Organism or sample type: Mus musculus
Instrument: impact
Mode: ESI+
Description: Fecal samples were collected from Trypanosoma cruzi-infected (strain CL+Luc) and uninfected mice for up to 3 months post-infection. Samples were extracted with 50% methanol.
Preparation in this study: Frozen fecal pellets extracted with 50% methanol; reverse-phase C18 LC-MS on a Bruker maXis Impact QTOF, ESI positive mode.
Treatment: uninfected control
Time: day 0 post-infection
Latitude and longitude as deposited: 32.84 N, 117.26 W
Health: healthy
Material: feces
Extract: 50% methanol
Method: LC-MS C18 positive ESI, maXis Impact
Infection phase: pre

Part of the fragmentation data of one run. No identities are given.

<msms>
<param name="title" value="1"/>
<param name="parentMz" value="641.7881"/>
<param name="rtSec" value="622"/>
<MZ>447.296 505.336 638.672 117.097 433.280 389.256 491.320 563.379 549.362 621.422 638.923 607.406 175.137 460.303 489.325 375.239 438.293 638.422 431.282 409.271 380.248 373.241 402.264 489.826 518.348 233.180 467.314 496.332</MZ>
<int>1000 899 792 714 702 628 585 554 553 534 531 505 482 477 444 435 421 414 409 404 380 377 375 327 324 306 296 292</int>
</msms>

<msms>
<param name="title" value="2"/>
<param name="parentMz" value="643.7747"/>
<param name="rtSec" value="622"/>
<MZ>643.774 641.186 447.297 641.436 640.930 621.419 505.338 117.097 431.283 460.304 433.280 607.405 389.254 375.240 563.377 489.327 549.362 402.262 380.249 409.270 175.138 491.321 641.690 438.295 373.243 641.937 518.349 371.244</MZ>
<int>1000 91 85 81 77 62 61 59 54 53 52 50 48 44 44 43 43 42 41 41 39 39 37 36 29 28 27 25</int>
</msms>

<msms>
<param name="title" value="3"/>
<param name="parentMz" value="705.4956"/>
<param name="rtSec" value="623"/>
<MZ>702.478 175.138 117.096 702.140 447.296 505.335 621.417 702.812 233.180 389.255 157.128 419.263 439.286 467.309 438.294 563.375 115.082 681.444 405.251 679.464 424.275 391.234 409.271 497.322 468.309 665.442 99.087 433.281</MZ>
<int>1000 853 831 803 700 613 544 525 503 459 425 383 357 354 352 340 336 333 328 323 315 308 303 298 297 296 294 285</int>
</msms>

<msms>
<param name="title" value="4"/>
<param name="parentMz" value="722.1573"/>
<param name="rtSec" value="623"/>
<MZ>722.158 117.096 447.296 621.419 175.138 505.337 490.315 563.378 409.271 679.465 461.296 432.272 389.255 519.337 133.091 548.357 99.086 403.252 438.290 380.250 151.090 157.128 115.081 467.312 667.430 435.259 313.203 433.281</MZ>
<int>1000 94 92 81 81 77 76 72 67 66 66 63 62 60 54 52 52 51 51 49 48 45 45 41 39 39 39 39</int>
</msms>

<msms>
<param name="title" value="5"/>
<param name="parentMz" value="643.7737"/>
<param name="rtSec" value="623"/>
<MZ>643.773 447.294 563.378 505.338 641.187 621.419 433.280 389.253 641.435 460.304 640.935 117.096 491.321 175.138 438.292 431.283 607.404 402.264 489.323 375.237 549.362 380.248 409.270 373.240 467.311 641.690 506.341 331.212</MZ>
<int>1000 67 60 60 57 56 53 53 51 47 46 46 44 43 43 43 40 40 38 36 36 35 35 29 28 25 25 24</int>
</msms>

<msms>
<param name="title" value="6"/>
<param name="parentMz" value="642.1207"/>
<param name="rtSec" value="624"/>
<MZ>447.298 433.281 117.097 621.420 389.254 505.335 563.378 607.406 491.321 549.366 431.284 375.239 489.322 460.304 373.241 175.137 640.412 409.269 402.262 438.293 331.215 496.334 380.248 638.923 518.345 460.803 186.129</MZ>
<int>1000 939 918 843 785 782 722 676 637 630 611 552 534 490 486 468 450 449 436 429 421 381 377 366 353 343 333</int>
</msms>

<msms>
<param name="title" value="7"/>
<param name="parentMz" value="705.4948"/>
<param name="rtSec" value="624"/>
<MZ>117.097 175.138 447.295 157.128 621.420 679.462 505.336 702.138 702.474 563.374 99.086 681.439 449.274 410.260 233.178 389.252 439.280 468.302 507.319 526.343 186.128 623.400 467.312 391.233 565.357 497.323 115.080 433.282</MZ>
<int>1000 831 736 617 603 587 585 547 545 508 467 449 421 418 410 409 379 377 375 374 372 358 348 344 341 337 315 289</int>
</msms>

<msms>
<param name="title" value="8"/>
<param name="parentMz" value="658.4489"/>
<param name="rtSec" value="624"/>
<MZ>658.449 117.096 447.294 621.416 563.375 389.254 175.138 477.304 651.429 424.274 505.336 409.267 453.297 419.263 402.264 593.387 482.317 535.345 186.129 511.340 361.221 371.242 467.311 380.250 366.239 395.252 438.293 433.278</MZ>
<int>1000 62 61 57 54 52 47 45 43 43 41 40 39 37 35 35 34 32 30 30 29 27 27 27 26 26 25 25</int>
</msms>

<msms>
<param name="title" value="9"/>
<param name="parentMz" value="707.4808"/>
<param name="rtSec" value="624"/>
<MZ>707.482 679.458 117.096 447.295 505.337 468.305 439.282 621.418 389.254 563.379 438.292 681.442 175.138 381.241 409.270 526.344 410.260 497.321 467.312 99.086 623.399 391.235 233.180 555.365 380.247 157.128 449.274 565.360</MZ>
<int>1000 84 80 80 78 75 70 70 65 62 62 56 54 52 52 52 51 50 45 44 42 41 41 41 40 40 38 37</int>
</msms>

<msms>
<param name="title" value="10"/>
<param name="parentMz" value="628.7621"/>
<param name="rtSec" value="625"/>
<MZ>628.762 447.295 505.337 389.253 621.419 563.378 409.269 438.292 467.311 117.096 175.137 496.330 313.201 380.248 467.812 331.213 525.352 506.340 409.771 622.422 438.790 496.837 371.241 233.179 186.129 448.297 429.282 564.379</MZ>
<int>1000 110 99 90 80 77 61 60 54 48 41 40 40 38 36 32 31 30 29 29 29 27 26 24 23 23 22 22</int>
</msms>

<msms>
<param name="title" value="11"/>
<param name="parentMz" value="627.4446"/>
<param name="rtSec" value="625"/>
<MZ>447.295 505.336 621.417 389.253 563.379 117.096 438.290 409.269 467.312 175.137 496.333 313.201 380.246 525.353 448.298 438.790 624.425 467.814 331.211 622.418 409.773 233.179 115.081 157.108 186.129 429.287 506.336 564.382</MZ>
<int>1000 818 813 780 741 570 564 482 467 413 406 332 329 297 295 281 281 275 269 261 254 248 237 236 235 232 224 220</int>
</msms>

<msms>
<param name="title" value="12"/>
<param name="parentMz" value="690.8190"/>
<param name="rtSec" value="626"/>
<MZ>688.716 688.969 688.465 117.096 175.137 687.800 447.294 505.332 679.459 389.253 687.466 689.217 621.422 463.293 233.179 563.377 475.309 405.248 157.127 637.414 521.331 380.250 438.292 688.133 99.086 388.245 446.287 115.081</MZ>
<int>1000 960 910 755 560 522 499 481 467 423 410 400 394 388 385 384 356 316 306 303 301 293 293 290 277 268 267 256</int>
</msms>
